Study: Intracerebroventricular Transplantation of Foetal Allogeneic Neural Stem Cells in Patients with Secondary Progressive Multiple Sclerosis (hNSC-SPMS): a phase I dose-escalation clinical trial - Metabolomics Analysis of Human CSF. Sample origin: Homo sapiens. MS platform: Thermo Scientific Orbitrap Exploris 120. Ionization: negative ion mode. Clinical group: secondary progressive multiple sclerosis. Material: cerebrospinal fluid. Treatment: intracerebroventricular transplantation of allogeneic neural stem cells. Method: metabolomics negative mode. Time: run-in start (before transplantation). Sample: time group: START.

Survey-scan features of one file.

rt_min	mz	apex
0.69	211.082	2.7e5
0.69	183.027	2.1e5
0.69	425.065	2.0e5
0.69	170.043	1.7e5
0.69	327.004	1.7e5
0.69	297.119	1.1e6
0.69	154.062	5.2e5
0.69	249.047	2.5e5
0.70	112.986	1.3e6
0.70	337.015	1.2e6
0.70	131.071	8.8e5
0.70	197.043	8.5e5
0.70	245.064	8.2e5
0.70	83.014	8.1e5
0.70	201.035	8.0e5
0.70	165.077	7.0e5
0.70	197.068	5.8e5
0.70	157.087	5.7e5
0.70	121.030	5.2e5
0.70	419.018	5.1e5
0.70	184.059	3.2e5
0.70	672.992	2.5e5
0.70	546.963	2.4e5
0.70	145.014	1.3e6
0.70	191.020	9.4e5
0.70	495.006	8.0e5
0.70	642.981	7.5e5
0.70	353.072	6.4e5
0.70	600.971	6.2e5
0.70	194.991	5.7e5
0.70	219.015	5.2e5
0.70	294.094	4.7e5
0.70	73.030	4.6e5
0.70	370.992	2.7e5
0.70	673.028	2.5e5
0.70	171.103	2.2e5
0.70	147.030	1.9e5
0.70	710.969	1.8e5
0.70	754.995	1.8e5
0.71	560.978	1.1e6
0.71	778.992	7.5e5
0.71	164.072	5.5e5
0.71	128.005	4.4e5
0.71	709.979	4.4e5
0.71	682.974	4.0e5
0.71	124.002	3.7e5
0.71	860.995	3.6e5
0.71	577.010	3.3e5
0.71	572.975	2.7e5
0.71	549.014	2.6e5
0.71	764.977	2.5e5
0.71	443.013	2.2e5
0.71	721.918	2.1e5
0.71	635.015	2.0e5
0.71	398.987	1.9e5
0.71	246.075	1.8e5
0.71	567.985	1.6e5
0.71	836.998	1.2e5
0.71	303.005	1.3e6
0.71	346.019	1.2e6
0.71	153.017	6.0e5
0.71	264.016	5.7e5
0.71	533.986	3.8e5
0.71	525.017	2.8e5
0.71	615.954	2.6e5
0.71	731.033	2.4e5
0.71	740.003	2.3e5
0.71	553.012	2.1e5
0.71	820.917	2.0e5
0.71	408.969	1.9e5
0.71	822.982	1.7e5
0.71	462.117	1.6e5
0.71	101.011	1.2e5
0.72	696.989	1.3e6
0.72	411.991	6.9e5
0.72	467.011	5.2e5
0.72	640.964	5.1e5
0.72	926.967	4.7e5
0.72	553.988	4.4e5
0.72	567.027	4.3e5
0.72	803.960	4.3e5
0.72	624.932	3.8e5
0.72	830.948	3.3e5
0.72	845.968	2.6e5
0.72	464.959	2.4e5
0.72	633.450	2.3e5
0.72	667.968	1.9e5
0.72	740.979	1.7e5
0.72	479.978	1.5e5
0.72	591.025	1.1e6
0.72	518.967	6.9e5
0.72	599.961	6.6e5
0.72	632.949	6.0e5
0.72	620.968	5.1e5
0.72	594.990	4.7e5
0.72	288.989	3.1e5
0.72	767.934	3.0e5
0.72	221.002	2.9e5
0.72	635.991	2.8e5
0.72	772.906	2.6e5
0.72	580.468	2.5e5
0.72	808.935	2.3e5
0.72	912.951	2.2e5
0.72	316.984	2.1e5
0.72	654.979	1.6e5
0.73	787.928	4.9e5
0.73	628.477	4.5e5
0.73	681.459	4.2e5
0.73	748.945	3.8e5
0.73	347.020	2.6e5
0.73	712.984	2.3e5
0.73	794.910	2.0e5
0.73	702.971	2.0e5
0.73	754.941	1.9e5
0.73	924.891	1.9e5
0.73	75.009	1.1e6
0.73	802.953	9.4e5
0.73	538.965	4.1e5
0.73	584.939	3.6e5
0.73	738.914	2.7e5
0.73	587.979	2.6e5
0.73	544.964	2.6e5
0.73	658.976	2.2e5
0.73	326.966	2.2e5
0.73	729.947	2.2e5
0.73	679.949	2.1e5
0.73	428.977	1.9e5
0.73	597.946	1.8e5
0.73	900.902	1.7e5
0.73	93.021	1.7e5
0.73	794.966	1.5e5
0.74	606.971	1.3e6
0.74	91.022	1.2e6
0.74	396.972	1.2e6
0.74	478.975	1.1e6
0.74	442.993	7.5e5
0.74	314.969	6.7e5
0.74	884.957	6.5e5
0.74	548.957	6.2e5
0.74	676.965	3.3e5
0.74	585.936	3.2e5
0.74	799.910	3.0e5
0.74	654.921	3.0e5
0.74	720.894	2.8e5
0.74	779.914	2.7e5
0.74	627.935	2.4e5
0.74	818.927	2.4e5
0.74	668.936	2.4e5
0.74	626.967	2.3e5
0.74	138.999	2.1e5
0.74	854.909	2.1e5
0.74	832.898	2.1e5
0.74	814.906	2.0e5
0.74	220.945	1.9e5
0.74	196.983	1.3e5
0.74	248.997	1.2e6
0.74	166.994	1.2e6
0.74	720.950	1.1e6
0.74	556.944	9.6e5
0.74	868.925	9.6e5
0.74	844.964	8.9e5
0.74	700.954	8.9e5
0.74	688.973	6.2e5
0.74	908.918	4.7e5
0.74	524.996	4.4e5
0.74	599.457	3.7e5
0.74	757.901	3.5e5
0.74	644.929	3.4e5
0.74	734.442	3.3e5
0.74	502.936	3.1e5
0.74	712.906	3.0e5
0.74	578.451	3.0e5
0.74	585.965	2.8e5
0.74	546.474	2.8e5
0.74	490.972	2.7e5
0.74	517.957	2.6e5
0.74	788.937	2.4e5
0.74	590.989	2.2e5
0.74	525.469	2.1e5
0.74	851.883	2.1e5
0.74	695.894	2.0e5
0.74	966.902	2.0e5
0.74	763.463	1.9e5
0.74	733.899	1.8e5
0.74	722.965	1.7e5
0.74	244.963	1.5e5
0.74	672.937	1.3e5
0.74	84.991	1.2e6
0.74	668.977	7.1e5
0.74	164.978	5.6e5
0.74	436.964	5.2e5
0.74	614.958	4.0e5
0.74	696.932	3.8e5
0.74	777.897	2.9e5
0.74	802.896	2.6e5
0.74	562.926	2.5e5
0.74	761.923	2.5e5
0.74	656.911	2.3e5
0.74	768.872	2.1e5
0.74	974.889	1.6e5
0.74	816.445	1.6e5
0.74	619.955	1.3e5
0.75	662.909	5.2e5
0.75	652.945	4.5e5
0.75	638.920	3.9e5
0.75	798.903	3.8e5
0.75	705.925	3.7e5
0.75	580.905	3.2e5
0.75	818.899	2.7e5
0.75	847.920	2.4e5
0.75	679.920	2.4e5
0.75	570.436	2.1e5
0.75	860.937	2.1e5
0.75	770.949	1.7e5
0.75	650.900	1.7e5
0.75	691.901	1.6e5
0.75	545.973	1.1e6
0.75	557.953	1.1e6
0.75	744.912	6.7e5
0.75	606.942	4.6e5
0.75	659.924	4.2e5
0.75	724.915	4.2e5
0.75	611.943	4.0e5
0.75	278.986	3.2e5
0.75	601.911	2.9e5
0.75	623.923	2.8e5
0.75	716.899	2.7e5
0.75	708.941	2.7e5
0.75	830.880	2.5e5
0.75	606.998	2.1e5
0.75	127.038	1.9e5
0.75	674.452	1.8e5
0.75	596.937	1.4e5
0.76	627.976	1.2e6
0.76	182.989	1.0e6
0.76	504.971	8.5e5
0.76	826.915	7.1e5
0.76	630.932	6.8e5
0.76	426.961	6.4e5
0.76	712.935	6.2e5
0.76	753.936	6.0e5
0.76	663.918	5.9e5
0.76	607.472	5.2e5
0.76	354.961	5.0e5
0.76	528.932	5.0e5
0.76	566.471	4.8e5
0.76	667.939	4.7e5
0.76	640.458	4.7e5
0.76	550.946	4.4e5
0.76	880.906	3.7e5
0.76	685.931	3.4e5
0.76	693.440	3.2e5
0.76	806.918	3.1e5
0.76	652.439	3.0e5
0.76	648.950	2.5e5
0.76	553.960	2.5e5
0.76	675.898	2.3e5
0.76	487.931	2.0e5
0.76	870.939	2.0e5
0.76	871.881	1.9e5
0.76	795.439	1.9e5
0.76	900.930	1.8e5
0.76	713.912	1.8e5
0.76	630.903	1.7e5
0.76	147.959	1.7e5
0.76	775.948	1.6e5
0.76	735.449	1.3e5
0.76	536.919	1.0e5
0.76	810.883	6.5e5
0.76	320.997	6.4e5
0.76	579.966	6.1e5
0.76	569.934	6.0e5
0.76	142.996	5.6e5
0.76	536.948	5.6e5
0.76	591.947	5.3e5
0.76	626.938	5.0e5
0.76	728.880	4.5e5
0.76	483.966	4.4e5
0.76	688.945	4.3e5
0.76	247.985	4.2e5
0.76	794.938	4.2e5
0.76	655.959	3.3e5
0.76	763.965	3.1e5
0.76	736.896	3.0e5
0.76	558.455	3.0e5
0.76	806.891	3.0e5
0.76	741.927	3.0e5
0.76	672.435	2.7e5
0.76	577.921	2.5e5
0.76	497.963	2.5e5
0.76	754.973	2.2e5
0.76	600.464	1.9e5
0.76	592.449	1.6e5
0.77	659.952	9.4e5
0.77	493.994	7.8e5
0.77	565.940	4.2e5
0.77	594.961	4.1e5
0.77	100.010	3.9e5
0.77	573.956	3.3e5
0.77	720.922	3.1e5
0.77	753.908	2.8e5
0.77	690.903	2.4e5
0.77	524.938	2.4e5
0.77	844.878	1.8e5
0.77	587.954	1.5e5
0.77	786.922	1.2e6
0.77	651.937	8.8e5
0.77	143.021	8.4e5
0.77	360.989	7.9e5
0.77	721.959	7.4e5
0.77	524.967	7.0e5
0.77	589.930	5.8e5
0.77	630.960	4.6e5
0.77	329.988	4.4e5
0.77	603.928	3.8e5
0.77	619.453	3.7e5
0.77	712.963	3.3e5
0.77	966.959	3.0e5
0.77	778.934	2.9e5
0.77	859.901	2.2e5
0.77	765.889	1.9e5
0.77	412.992	1.8e5
0.77	912.884	1.8e5
0.77	758.908	1.7e5
0.77	287.977	1.6e5
0.78	485.003	8.0e5
0.78	575.997	7.4e5
0.78	614.929	4.0e5
0.78	648.473	3.6e5
0.78	512.987	2.5e5
0.78	581.914	2.4e5
0.78	773.905	2.3e5
0.78	507.927	2.3e5
0.78	537.450	2.3e5
0.78	835.911	2.2e5
0.78	664.419	2.1e5
0.78	631.433	2.1e5
0.78	619.930	1.8e5
0.78	639.957	1.3e6
0.78	618.951	1.2e6
0.78	577.949	1.0e6
0.78	610.935	6.8e5
0.78	671.933	6.6e5
0.78	745.921	6.0e5
0.78	558.961	5.5e5
0.78	741.956	5.4e5
0.78	647.944	4.2e5
0.78	683.913	4.0e5
0.78	642.912	3.7e5
0.78	839.904	3.7e5
0.78	661.970	3.5e5
0.78	701.456	3.1e5
0.78	850.876	2.7e5
0.78	749.945	2.4e5
0.78	713.437	2.4e5
0.78	732.902	2.4e5
0.78	834.845	1.9e5
0.78	811.889	1.9e5
0.78	597.917	1.8e5
0.78	847.893	1.7e5
0.78	842.888	1.7e5
0.78	560.909	1.6e5
0.78	932.879	1.5e5
0.78	586.974	1.2e6
0.78	892.886	4.6e5
0.78	765.917	4.5e5
0.78	660.454	3.9e5
0.78	505.473	3.3e5
0.78	823.931	3.0e5
0.78	835.939	2.7e5
0.78	706.935	2.5e5
0.78	241.056	2.5e5
0.78	227.101	2.5e5
0.78	697.912	2.4e5
0.78	794.910	2.3e5
0.78	475.950	2.3e5
0.78	764.976	2.2e5
0.78	903.006	1.6e5
0.78	917.914	1.5e5
0.78	546.962	1.4e5
0.78	567.986	1.1e5
0.79	647.972	9.3e5
0.79	673.950	4.5e5
0.79	548.929	3.3e5
0.79	729.947	2.9e5
0.79	722.461	2.8e5
0.79	754.438	2.7e5
0.79	856.944	2.6e5
0.79	495.946	2.6e5
0.79	921.908	2.5e5
0.79	888.922	2.2e5
0.79	494.949	1.7e5
0.79	627.440	1.6e5
0.79	742.457	1.5e5
0.79	873.898	1.4e5
0.79	692.939	9.1e5
0.79	733.940	7.1e5
0.79	950.928	4.6e5
0.79	827.923	4.6e5
0.79	815.943	3.7e5
